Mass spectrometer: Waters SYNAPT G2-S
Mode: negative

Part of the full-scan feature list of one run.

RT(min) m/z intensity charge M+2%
0.56 272.958 2.4e5 1 25
0.56 158.978 5.8e4 1 11
0.56 501.916 2.8e4 - -
0.56 114.989 1.4e4 1 12
0.56 288.935 7.2e3 - -
0.59 164.935 3.3e4 - -
0.62 307.150 4.9e3 - -
0.64 124.007 2.3e4 - -
0.67 195.050 1.3e5 1 1
0.67 149.045 7.6e4 1 -
0.67 179.056 7.4e4 1 -
0.67 157.036 1.7e4 - -
0.67 161.045 1.3e4 - -
0.67 155.046 9.5e3 - -
0.67 191.055 9.1e3 - -
0.67 135.030 8.2e3 - -
0.67 466.119 7.8e3 - -
0.67 165.040 7.7e3 - -
0.67 131.035 7.6e3 - -
0.67 177.040 7.3e3 - -
0.67 152.002 7.0e3 - -
0.67 451.107 6.1e3 1 -
0.67 387.111 5.8e3 - -
0.67 665.206 5.3e3 - -
0.67 223.045 5.0e3 - -
0.67 351.054 4.8e3 - -
0.67 209.066 4.8e3 - -
0.69 377.083 2.5e5 1 27
0.69 341.107 5.9e4 1 -
0.69 539.133 2.2e4 - -
0.69 154.998 1.9e4 1 -
0.69 701.183 1.0e4 1 39
0.69 541.131 7.1e3 - -
0.69 117.019 6.6e3 - -
0.69 209.029 6.1e3 - -
0.69 486.142 6.0e3 - -
0.69 601.129 5.8e3 - -
0.71 133.014 5.2e4 - -
0.71 115.003 2.3e4 1 -
0.71 111.020 4.6e3 - -
0.72 166.017 1.7e5 1 3
0.72 196.028 3.3e4 - -
0.74 145.014 4.6e4 1 -
0.74 149.009 2.4e4 - -
0.74 101.024 2.1e4 - -
0.74 224.022 1.8e4 - -
0.77 187.072 7.2e3 - -
0.79 254.981 2.3e5 1 -
0.79 175.024 4.1e4 1 -
0.79 405.025 2.1e4 - -
0.80 191.020 1.8e6 1 1
0.80 111.009 8.5e5 1 -
0.80 173.009 7.0e4 1 -
0.80 129.019 4.4e4 1 1
0.80 420.999 1.0e4 - -
0.80 130.998 8.8e3 1 -
0.80 435.955 5.8e3 1 5
0.80 383.044 5.6e3 - -
0.84 467.087 2.6e4 1 11
0.84 147.030 1.9e4 1 -
0.84 442.980 4.6e3 - -
0.85 243.062 4.0e4 - -
0.85 153.030 1.8e4 - -
0.85 428.040 6.2e3 1 11
0.87 257.113 7.6e3 - -
0.89 167.021 1.4e5 - -
0.89 217.035 1.2e4 1 -
0.89 323.027 8.7e3 - -
0.89 199.024 6.3e3 1 -
0.89 155.035 5.6e3 - -
0.91 203.997 3.9e4 1 -
0.91 180.033 2.3e4 - -
0.91 177.040 1.3e4 - -
0.91 424.045 7.5e3 1 12
0.91 204.051 6.8e3 - -
0.91 369.101 6.1e3 - -
0.91 128.035 5.1e3 - -
0.92 293.032 3.7e4 1 -
0.92 249.006 2.8e4 1 -
0.92 351.055 1.2e4 1 -
0.95 129.019 5.4e4 - -
0.95 358.025 1.4e4 1 -
0.95 263.999 9.0e3 1 -
0.97 173.009 5.6e4 1 1
0.99 245.012 1.2e4 - -
0.99 204.981 9.9e3 - -
0.99 477.121 4.5e3 1 -
1.02 159.030 4.0e4 1 1
1.02 249.007 3.3e4 1 -
1.02 220.976 1.6e4 - -
1.02 115.040 1.5e4 1 -
1.02 344.038 1.2e4 - -
1.02 188.056 9.6e3 1 -
1.02 281.027 4.6e3 1 -
1.04 455.083 7.4e3 - -
1.05 359.096 1.2e4 1 -
1.05 285.061 1.0e4 1 -
1.07 222.991 1.8e5 1 3
1.07 524.108 5.2e3 - -
1.09 260.022 9.9e4 1 3
1.09 157.014 4.5e4 1 -
1.09 205.035 3.1e4 1 -
1.09 175.024 2.9e4 1 -
1.09 125.024 8.7e3 1 -
1.09 330.081 7.0e3 - -
1.09 282.005 4.7e3 - -
1.11 269.124 6.0e4 1 -
1.11 317.050 5.5e3 - -
1.13 147.030 4.5e4 1 -
1.13 245.113 1.7e4 1 -
1.13 117.019 8.7e3 - -
1.13 581.166 8.5e3 1 6
1.13 174.077 7.9e3 1 -
1.13 319.065 5.4e3 - -
1.17 263.022 4.8e4 1 -
1.17 303.028 4.0e4 - -
1.17 179.046 1.1e4 - -
1.17 481.067 7.9e3 1 -
1.17 250.057 5.6e3 - -
1.19 346.054 1.5e4 - -
1.19 524.108 1.3e4 1 10
1.19 206.996 4.7e3 - -
1.20 192.981 1.4e4 - -
1.20 507.131 8.7e3 - -
1.20 267.107 4.8e3 - -
1.24 265.118 1.5e5 1 -
1.24 319.065 5.3e3 - -
1.25 227.067 1.1e4 - -
1.25 565.075 6.5e3 1 10
1.27 279.995 2.9e5 1 -
1.27 362.048 6.7e3 - -
1.27 188.986 4.5e3 - -
1.29 424.035 9.4e4 - -
1.29 161.045 5.2e4 1 1
1.29 324.071 2.9e4 1 3
1.29 218.996 1.8e4 1 5
1.29 173.009 1.2e4 1 -
1.29 129.019 1.0e4 - -
1.29 244.998 7.6e3 - -
1.29 143.035 6.6e3 - -
1.32 258.991 9.5e3 - -
1.33 282.083 6.0e3 - -
1.35 328.043 3.9e4 1 1
1.35 275.022 2.0e4 - -
1.35 267.072 1.9e4 1 -
1.37 188.002 1.7e5 1 -
1.37 174.077 8.4e3 - -
1.39 204.981 2.8e5 1 3
1.39 125.024 2.2e4 1 -
1.39 186.077 5.5e3 1 -
1.40 234.991 1.5e4 - -
1.42 319.065 8.3e4 1 2
1.42 205.035 1.1e4 1 -
1.42 358.076 1.1e4 1 -
1.42 424.035 5.3e3 - -
1.42 252.054 5.0e3 - -
1.44 215.103 8.0e4 1 -
1.44 173.093 9.4e3 - -
1.45 182.046 2.5e4 - -
1.45 138.056 1.3e4 - -
1.45 413.106 1.1e4 1 -
1.45 263.022 8.0e3 - -
1.50 194.049 4.3e4 1 4
1.50 216.087 8.2e3 1 -
1.50 174.077 4.6e3 - -
1.52 329.086 1.3e4 1 -
1.52 463.106 6.3e3 - -
1.53 230.114 2.6e4 1 -
1.53 187.108 8.9e3 - -
1.53 265.092 6.6e3 1 -
1.55 258.991 2.3e5 1 4
1.55 277.001 2.1e4 - -
1.55 142.051 1.2e4 1 -
1.55 280.972 1.1e4 1 6
1.55 215.001 9.3e3 1 -
1.55 187.006 9.1e3 1 -
1.55 296.946 7.5e3 1 13
1.55 289.055 5.9e3 - -
1.59 218.996 6.0e4 - -
1.59 204.981 1.3e4 1 -
1.59 268.048 1.0e4 - -
1.59 238.020 5.1e3 - -
1.60 374.075 8.2e3 - -
1.60 338.089 7.7e3 - -
1.60 315.070 6.0e3 - -
1.60 246.991 4.7e3 - -
1.62 202.071 9.6e4 - -
1.62 252.054 7.9e3 - -
1.62 211.037 6.7e3 - -
1.62 160.061 4.9e3 - -
1.64 283.067 6.2e4 - -
1.64 336.070 2.4e4 - -
1.64 258.007 6.1e3 - -
1.64 263.021 5.4e3 - -
1.64 211.072 5.3e3 - -
1.65 218.996 6.5e4 1 4
1.65 147.066 1.7e4 - -
1.65 206.049 1.6e4 - -
1.65 131.035 1.5e4 - -
1.65 270.108 1.0e4 - -
